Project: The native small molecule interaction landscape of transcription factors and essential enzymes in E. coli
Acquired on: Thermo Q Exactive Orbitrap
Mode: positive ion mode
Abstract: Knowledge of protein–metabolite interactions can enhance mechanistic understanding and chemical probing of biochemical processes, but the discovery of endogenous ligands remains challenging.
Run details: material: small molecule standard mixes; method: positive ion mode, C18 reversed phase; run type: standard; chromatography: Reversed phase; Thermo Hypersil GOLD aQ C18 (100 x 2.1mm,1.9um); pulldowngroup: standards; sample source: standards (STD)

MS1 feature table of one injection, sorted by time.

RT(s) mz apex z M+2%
41 369.062 6.6e4 - -
41 253.015 6.0e4 - -
41 409.032 5.6e4 - -
41 243.031 5.2e4 - -
41 159.946 5.0e4 - -
41 345.098 4.9e4 - -
41 348.016 4.3e4 - -
42 249.004 8.0e4 - -
42 217.155 4.9e4 - -
42 241.954 4.5e4 - -
42 299.082 3.5e4 - -
42 203.881 2.9e4 - -
43 218.868 1.1e5 - -
43 187.002 7.3e4 - -
43 284.894 6.8e4 - -
43 276.910 4.5e4 - -
43 201.865 3.4e4 - -
43 390.039 2.6e4 - -
44 393.029 1.0e5 - -
44 395.027 4.9e4 - -
44 262.878 4.5e4 - -
44 408.040 4.3e4 - -
44 180.961 3.9e4 - -
44 183.949 3.4e4 - -
44 160.181 2.8e4 - -
45 163.977 2.7e5 - -
45 252.922 6.5e4 - -
45 334.836 3.8e4 - -
45 408.788 3.5e4 - -
46 160.953 9.3e4 - -
46 196.920 3.7e4 - -
46 363.790 3.6e4 - -
46 226.923 3.0e4 - -
47 281.912 1.9e5 - -
47 295.892 1.3e5 - -
47 267.897 1.2e5 - -
47 309.908 7.4e4 - -
47 327.863 4.8e4 - -
47 263.876 3.9e4 - -
47 206.995 3.1e4 - -
47 609.814 2.9e4 - -
47 286.871 2.9e4 - -
48 223.108 1.2e5 - -
48 192.972 1.1e5 - -
48 176.071 7.3e4 - -
48 332.858 4.0e4 - -
48 220.956 2.9e4 - -
49 250.894 3.1e4 - -
51 236.988 2.2e5 - -
51 158.974 2.1e5 - -
51 221.982 1.2e5 - -
51 382.918 1.2e5 - -
51 206.118 1.1e5 - -
51 202.984 7.4e4 - -
51 315.002 6.9e4 - -
51 233.060 6.1e4 - -
51 263.022 5.9e4 - -
51 196.933 5.1e4 - -
51 257.027 4.3e4 - -
51 180.888 3.2e4 - -
51 292.954 3.1e4 - -
51 194.951 3.0e4 - -
51 170.097 2.9e4 - -
51 175.977 2.9e4 - -
51 174.989 2.6e4 - -
51 304.905 2.6e4 - -
52 322.916 2.6e5 1 8
52 193.029 1.8e5 - -
52 179.050 1.6e5 - -
52 175.018 1.6e5 - -
52 222.990 1.3e5 - -
52 225.037 1.1e5 - -
52 207.018 9.6e4 - -
52 189.007 9.3e4 - -
52 217.988 8.9e4 - -
52 208.883 8.1e4 - -
52 191.000 7.9e4 - -
52 207.045 5.8e4 - -
52 165.034 5.4e4 - -
52 208.993 5.1e4 - -
52 236.878 5.0e4 - -
52 224.991 4.8e4 - -
52 203.983 4.7e4 - -
52 178.985 4.1e4 - -
52 197.891 4.1e4 - -
52 310.964 3.9e4 - -
52 267.021 3.7e4 - -
52 189.992 3.7e4 - -
52 208.003 3.7e4 - -
52 281.986 3.7e4 - -
52 238.989 3.6e4 - -
52 212.961 3.6e4 - -
52 254.889 3.6e4 - -
52 232.004 3.4e4 - -
52 335.923 3.3e4 - -
52 219.876 3.2e4 - -
52 227.033 3.0e4 - -
52 320.921 2.9e4 - -
52 185.029 2.9e4 - -
52 243.012 2.7e4 - -
